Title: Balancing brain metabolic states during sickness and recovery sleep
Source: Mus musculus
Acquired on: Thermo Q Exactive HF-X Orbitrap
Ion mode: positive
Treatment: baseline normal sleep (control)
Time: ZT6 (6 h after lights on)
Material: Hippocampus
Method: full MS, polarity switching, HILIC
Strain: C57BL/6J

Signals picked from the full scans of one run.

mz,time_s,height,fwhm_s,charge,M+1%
437.1331,607,1.8e6,8,1,15
336.8936,607,1.7e6,15,-,-
244.0789,607,7.1e5,11,-,-
205.0818,607,3.3e5,8,-,-
654.7696,607,3.0e5,11,-,-
262.1394,607,2.7e5,16,-,-
556.7929,607,2.7e5,11,-,-
198.0760,607,2.6e5,7,-,-
147.0764,608,4.1e6,8,-,-
171.1127,608,4.0e6,33,-,-
216.0865,608,1.1e6,8,1,15
261.0367,610,1.0e6,9,-,-
402.0556,610,8.8e5,9,-,-
382.9590,610,5.3e5,7,-,-
480.9357,610,3.0e5,9,-,-
145.0495,610,2.9e5,8,-,-
109.0284,611,4.0e6,10,1,4
193.9978,611,2.3e6,18,-,-
283.0186,611,1.4e6,8,-,-
278.0632,611,1.2e6,8,-,-
285.1206,611,1.1e6,15,1,11
256.9275,611,1.1e6,20,-,-
207.0053,611,2.8e5,8,-,-
389.1315,611,2.7e5,10,-,-
194.0845,612,5.2e6,38,-,-
482.1974,612,3.6e5,9,-,-
239.1389,613,3.0e6,394,-,-
144.1019,613,2.5e6,9,1,6
562.1542,613,1.1e6,8,1,22
212.1009,613,7.2e5,50,-,-
84.0808,613,3.2e5,9,-,-
152.0554,613,2.7e5,7,-,-
212.0705,614,5.1e5,18,-,-
623.0308,614,3.0e5,9,-,-
588.0863,614,2.6e5,9,-,-
116.1069,614,2.6e5,16,-,-
346.0407,615,6.8e5,10,-,-
219.1339,615,4.4e5,8,-,-
469.0491,615,2.7e5,9,-,-
223.0746,616,4.9e6,10,1,6
268.1024,616,1.1e6,11,-,-
88.1120,616,1.1e6,76,-,-
88.0215,616,3.0e5,10,-,-
122.0811,619,3.4e6,56,-,-
191.0662,619,1.1e6,9,-,-
316.9039,620,4.9e5,28,-,-
243.0262,621,2.1e6,9,1,7
219.0052,621,1.5e6,7,1,7
176.9615,621,1.4e6,24,-,-
237.0157,621,6.6e5,8,-,-
313.0290,621,4.0e5,8,-,-
261.0367,622,9.6e5,10,1,7
273.0366,622,4.3e5,11,-,-
225.0157,622,2.7e5,8,-,-
132.1018,623,2.1e6,5,-,-
303.0472,623,1.4e6,8,1,9
343.0396,624,2.9e5,9,-,-
97.0283,625,6.3e5,7,-,-
665.0384,625,3.2e5,8,-,-
584.0881,626,2.0e6,9,1,17
580.9726,626,7.7e5,9,-,-
589.0434,626,7.5e5,9,1,17
502.9858,626,4.0e5,9,-,-
426.9909,628,5.3e5,9,-,-
422.0354,629,5.5e5,12,-,-
152.0566,630,5.6e6,3,-,-
291.1295,630,3.4e6,8,1,10
262.0503,630,3.9e5,27,-,-
171.1128,631,3.8e6,76,-,-
124.0869,631,2.8e6,25,-,-
135.1015,631,2.3e6,15,-,-
234.0769,631,4.5e5,36,-,-
346.1256,631,4.4e5,7,-,-
193.9977,632,2.7e6,19,-,-
508.0024,632,1.7e6,9,1,12
427.0947,632,1.6e6,9,1,14
212.0903,632,6.3e5,10,-,-
505.0838,632,3.1e5,9,-,-
727.1224,633,3.5e6,8,1,23
365.0621,633,6.0e5,9,-,-
522.0083,633,5.4e5,10,-,-
212.0896,633,4.9e5,42,-,-
212.1191,633,4.8e5,6,-,-
153.0600,633,4.7e5,9,-,-
91.0147,633,4.0e5,9,-,-
749.1045,633,3.1e5,8,-,-
91.0156,633,2.9e5,9,-,-
153.0407,633,2.9e5,9,-,-
575.1523,633,2.8e5,8,-,-
453.0837,633,2.6e5,9,-,-
386.0467,634,2.7e6,10,1,12
442.0420,634,7.9e5,10,-,-
402.0207,634,4.3e5,10,-,-
136.0618,636,2.0e6,7,-,-
540.0286,636,1.8e6,10,1,13
562.0105,636,5.4e5,10,-,-
538.0829,636,4.1e5,9,-,-
581.9853,636,3.1e5,10,-,-
364.0786,636,2.8e5,7,-,-
278.0632,638,2.3e6,5,-,-
624.0943,638,4.5e5,8,-,-
135.1015,640,2.4e6,9,-,-
127.0390,640,2.4e6,5,1,5
242.6419,640,1.8e6,10,2,20
243.0739,640,1.3e6,10,-,-
320.1084,640,3.4e5,7,-,-
283.0187,641,3.5e6,7,1,6
225.0157,641,3.0e6,7,1,6
207.0053,641,1.3e6,7,-,-
243.0263,641,8.6e5,9,-,-
744.0820,641,8.1e5,8,1,24
372.5445,641,6.4e5,7,2,25
298.9925,641,5.2e5,7,-,-
109.0284,641,4.3e5,8,-,-
543.0481,641,3.8e5,6,-,-
260.0763,641,3.2e5,8,-,-
364.0997,641,2.8e5,7,1,37
299.0847,641,2.7e5,6,-,-
460.9462,641,2.6e5,8,-,-
278.0633,642,4.1e6,6,1,6
521.0663,642,1.9e6,7,1,11
205.1182,642,5.1e5,7,-,-
339.0140,642,4.6e5,7,-,-
418.9899,642,3.0e5,7,-,-
99.0440,642,2.6e5,11,-,-
205.0026,643,4.7e5,7,-,-
458.9823,643,4.4e5,8,-,-
478.9567,643,2.9e5,8,-,-
360.1495,643,2.7e5,11,-,-
194.0845,645,4.4e6,7,-,-
437.0006,645,2.4e6,8,-,-
408.1609,645,2.3e6,6,1,17
343.0535,645,1.9e6,5,-,-
88.0391,645,5.4e5,5,-,-
254.9483,645,4.2e5,7,-,-
236.9378,645,3.4e5,11,-,-
375.1142,645,3.1e5,8,-,-
184.0733,646,4.5e6,11,-,-
114.0662,646,3.3e6,141,-,-
263.0872,646,2.2e6,8,1,11
552.8446,646,1.8e6,6,-,-
102.0550,646,1.7e6,7,-,-
657.0253,646,1.3e6,4,-,-
709.9332,646,1.0e6,11,-,-
394.8913,646,6.5e5,3,-,-
612.9646,646,5.3e5,4,-,-
212.1020,646,4.2e5,4,-,-
481.0616,646,3.5e5,4,-,-
322.1242,646,3.3e5,4,-,-
618.0734,646,3.1e5,7,-,-
411.9174,646,2.9e5,4,-,-
171.0765,646,2.8e5,8,-,-
287.0871,647,2.5e6,7,-,-
86.0600,647,1.4e6,72,-,-
241.0817,647,1.1e6,7,-,-
710.2199,647,1.1e6,8,-,-
76.2730,647,9.0e5,7,-,-
158.0448,647,8.3e5,8,-,-
76.2737,647,6.8e5,7,-,-
245.0767,647,5.8e5,7,-,-
269.0766,647,5.8e5,8,-,-
136.0394,647,4.6e5,7,-,-
185.0557,647,2.8e5,6,-,-
95.9958,648,8.8e5,9,-,-
193.9914,649,1.9e6,11,-,-
187.0003,649,1.2e6,7,-,-
176.9811,649,1.0e6,7,-,-
709.6467,649,4.1e5,27,-,-
119.0855,649,3.2e5,84,-,-
140.9946,649,3.2e5,9,-,-
464.1425,649,3.1e5,33,-,-
185.1536,649,2.9e5,37,-,-
176.9504,650,2.5e6,6,-,-
257.9774,650,2.1e6,20,1,14
621.4425,650,1.2e6,6,-,-
721.8888,650,8.8e5,10,-,-
314.9437,650,5.7e5,19,-,-
710.3626,650,5.4e5,18,-,-
288.0903,650,2.8e5,8,-,-
196.0019,651,4.6e6,20,-,-
550.8681,651,4.5e6,11,1,17
374.9042,651,3.4e6,12,1,15
194.9817,651,1.9e6,20,-,-
392.9146,651,1.5e6,13,-,-
97.0049,651,9.1e5,9,-,-
315.9415,651,8.1e5,18,-,-
132.2229,651,7.7e5,12,-,-
177.6575,651,7.3e5,11,-,-
408.8546,651,5.2e5,10,-,-
410.9457,651,4.2e5,16,-,-
194.7858,651,4.0e5,12,-,-
414.8483,651,3.9e5,10,-,-
195.1227,651,3.7e5,86,-,-
78.3171,651,3.4e5,11,-,-
108.0444,651,3.3e5,9,-,-
241.9643,651,3.2e5,16,-,-
88.2322,652,5.3e6,13,-,-
88.2331,652,3.9e6,14,-,-
95.9966,652,2.1e6,10,-,-
552.8564,652,2.1e6,16,-,-
902.7967,652,1.1e6,7,-,-
132.2244,652,5.9e5,11,-,-
78.3165,652,3.9e5,11,-,-
273.9174,652,3.0e5,4,-,-
193.9935,654,4.6e6,10,-,-
194.0029,654,3.0e6,21,1,13
415.9307,654,2.6e6,12,1,19
239.9669,654,2.0e6,18,-,-
140.0107,654,1.6e6,11,-,-
194.9947,654,1.5e6,18,-,-
726.8312,654,1.4e6,12,-,-
710.0764,654,1.2e6,18,-,-
728.8207,654,7.6e5,12,-,-
176.2888,654,7.6e5,9,-,-
238.0378,654,7.3e5,7,-,-
194.0073,654,6.4e5,19,-,-
123.0403,654,5.7e5,18,-,-
194.0117,654,5.7e5,12,-,-
585.8163,654,4.8e5,9,-,-
354.8706,654,4.6e5,10,-,-
78.9938,654,4.2e5,11,-,-
538.1621,654,4.2e5,38,-,-
897.8525,654,3.9e5,6,-,-
409.8520,654,3.6e5,17,-,-
584.8184,654,3.4e5,14,-,-
193.2142,654,3.2e5,11,-,-
249.1847,654,2.9e5,27,-,-
416.8450,654,2.7e5,8,-,-
176.9747,655,5.5e6,18,1,10
195.0011,655,4.3e6,18,-,-
176.9650,655,3.1e6,10,-,-
352.9449,655,2.5e6,17,-,-
352.8779,655,1.5e6,14,-,-
352.9180,655,1.4e6,10,-,-
545.9252,655,1.2e6,10,-,-
709.7903,655,8.1e5,15,-,-
140.9496,655,4.5e5,14,-,-
176.9913,656,4.3e6,18,-,-
621.1918,656,1.5e6,12,-,-
146.9803,656,5.1e5,30,-,-
217.9717,656,4.5e5,17,-,-
213.0941,656,4.1e5,14,-,-
176.9509,657,4.2e6,7,-,-
613.1585,657,1.6e6,9,-,-
393.9196,657,8.5e5,19,-,-
308.0807,657,7.2e5,8,-,-
291.0820,657,4.7e5,9,-,-
376.8928,658,2.3e6,26,-,-
194.0209,658,1.7e6,14,-,-
447.1162,658,2.9e5,12,-,-
194.0193,659,2.9e6,19,-,-
193.9746,659,1.6e6,14,-,-
212.0889,659,5.0e5,23,-,-
200.9906,659,5.0e5,17,-,-
348.0699,659,3.4e5,26,-,-
97.0648,659,3.0e5,18,-,-
120.0655,659,2.9e5,25,-,-
621.3178,660,1.4e6,23,-,-
176.9864,660,1.1e6,13,-,-
710.5062,660,4.6e5,8,-,-
166.0974,661,4.8e5,9,-,-
176.9369,661,3.8e5,10,-,-
124.0869,662,2.5e6,32,1,7
176.9784,662,2.0e6,4,-,-
659.6688,662,8.1e5,9,-,-
194.0058,662,7.6e5,17,-,-
621.6941,662,6.0e5,8,-,-
212.1002,662,5.1e5,25,-,-
176.9425,662,4.5e5,17,-,-
176.9997,662,4.2e5,14,-,-
193.2141,662,2.6e5,11,-,-
126.1025,664,2.2e6,12,-,-
621.5680,664,1.0e6,11,-,-
714.7249,664,4.9e5,17,-,-
260.1966,665,2.7e6,12,1,16
263.0871,665,1.3e6,9,-,-
109.0760,665,6.1e5,16,-,-
176.9291,665,4.9e5,6,-,-
828.0886,665,3.5e5,11,-,-
709.9329,666,1.2e6,17,-,-
176.9500,666,9.8e5,10,-,-
249.0716,666,4.3e5,9,-,-
172.0968,666,3.8e5,27,-,-
245.0767,666,3.7e5,10,-,-
827.9206,666,3.4e5,16,-,-
165.1134,666,2.8e5,28,-,-
104.0705,667,5.3e6,9,1,5
171.1380,667,4.6e5,32,-,-
193.9836,667,3.3e5,9,-,-
176.2887,667,3.3e5,16,-,-
171.1491,667,3.2e5,15,-,-
176.9531,668,3.3e6,9,-,-
193.9876,669,3.2e5,18,-,-
621.4428,671,1.2e6,6,-,-
188.1155,671,1.2e6,10,2,25
659.8241,671,6.0e5,10,-,-
176.9672,672,2.6e6,27,-,-
205.1546,672,1.4e6,10,-,-
193.9935,672,1.1e6,19,-,-
95.9966,672,6.6e5,18,-,-
446.1195,672,4.3e5,33,-,-
375.2235,672,3.2e5,8,-,-
213.0946,675,3.5e5,17,-,-
104.1153,676,1.9e6,4,1,10
74.0964,676,7.1e5,48,-,-
105.1036,676,5.9e5,6,-,-
259.0213,676,3.9e5,8,-,-
714.5564,676,3.9e5,8,-,-
828.2548,676,2.7e5,10,-,-
104.0980,677,1.8e6,6,-,-
104.1102,677,7.7e5,9,-,-
612.7643,677,3.2e5,17,-,-
98.9842,678,3.3e6,18,-,-
148.0968,679,4.1e5,21,-,-
659.9763,679,3.0e5,6,-,-
444.0311,680,9.8e5,9,-,-
621.4437,681,1.1e6,4,-,-
659.7463,681,8.7e5,9,-,-
105.1040,681,8.1e5,9,-,-
659.8236,681,5.4e5,21,-,-
355.2839,681,4.7e5,45,-,-
621.9440,681,3.7e5,8,-,-
779.4268,681,3.3e5,4,-,-
276.1956,683,6.6e5,293,-,-
659.9010,683,5.9e5,8,-,-
779.5171,683,3.2e5,17,-,-
230.1400,683,2.6e5,25,-,-
129.0182,685,1.0e6,9,-,-
195.9770,685,7.0e5,19,-,-
119.0855,685,3.6e5,137,-,-
111.0076,685,2.7e5,8,-,-
125.0709,686,1.5e6,231,-,-
139.0026,686,7.6e5,10,-,-
714.6417,686,7.0e5,13,-,-
147.0288,686,4.9e5,10,-,-
212.0894,686,4.8e5,21,-,-
354.9141,686,3.6e5,26,-,-
193.0343,686,3.3e5,11,-,-
124.0869,687,2.5e6,85,-,-
132.0767,687,1.7e6,95,-,-
714.8080,687,9.0e5,6,-,-
710.2203,687,7.0e5,6,-,-
265.1115,687,5.6e5,17,-,-
212.1029,687,3.4e5,10,-,-
313.1756,687,2.5e5,51,-,-
714.8927,688,6.0e5,16,-,-
714.4741,688,4.1e5,26,-,-
176.9914,689,1.4e6,9,-,-
714.7255,689,7.1e5,11,-,-
212.0711,689,4.0e5,34,-,-
828.2547,689,3.2e5,13,-,-
612.6938,690,3.9e5,9,-,-
195.1227,690,3.4e5,68,-,-
122.0713,690,3.2e5,11,-,-
516.9667,693,1.0e6,9,-,-
212.0893,693,4.8e5,30,-,-
406.1453,693,4.0e5,9,-,-
322.9924,694,5.2e6,9,1,7
341.0030,694,2.3e6,9,1,9
259.9663,694,5.1e5,160,-,-
614.7718,694,4.9e5,10,-,-
692.9301,694,3.3e5,9,-,-
224.0764,694,3.1e5,9,-,-
414.8620,695,4.2e5,38,-,-
316.9137,696,5.1e5,9,-,-
176.9841,696,3.4e5,38,-,-
492.8775,696,3.3e5,8,-,-
660.0554,696,2.7e5,18,-,-
333.9403,697,8.8e5,9,-,-
352.9231,697,6.2e5,38,-,-
659.9790,698,2.7e5,9,-,-
98.9842,699,2.4e6,16,-,-
176.9521,699,1.9e6,9,-,-
176.9886,699,8.7e5,7,-,-
193.9928,699,7.5e5,20,-,-
175.1442,700,1.3e6,10,1,9
176.9915,700,1.1e6,6,-,-
176.9758,702,1.7e6,80,-,-
194.0031,702,6.9e5,13,-,-
176.9531,703,1.3e6,7,-,-
95.9966,703,4.2e5,13,-,-
240.1422,703,3.7e5,86,-,-
640.0446,703,3.4e5,9,-,-
252.0725,703,3.3e5,9,-,-
122.0811,704,2.9e6,9,1,5
176.9669,704,1.5e6,16,-,-
193.9929,704,6.6e5,31,-,-
194.0196,704,6.4e5,11,-,-
152.0706,704,5.7e5,34,-,-
212.1200,704,4.3e5,11,-,-
135.1015,705,3.4e6,73,-,-
124.0968,705,2.4e6,184,-,-
176.9670,705,1.8e6,25,-,-
621.4425,706,5.7e5,9,-,-
258.9167,706,3.7e5,20,-,-
122.0811,707,2.6e6,4,1,5
352.9478,708,5.3e5,10,-,-
178.1336,708,2.8e5,18,-,-
176.9738,709,3.6e6,7,-,-
136.0618,709,2.2e6,77,1,8
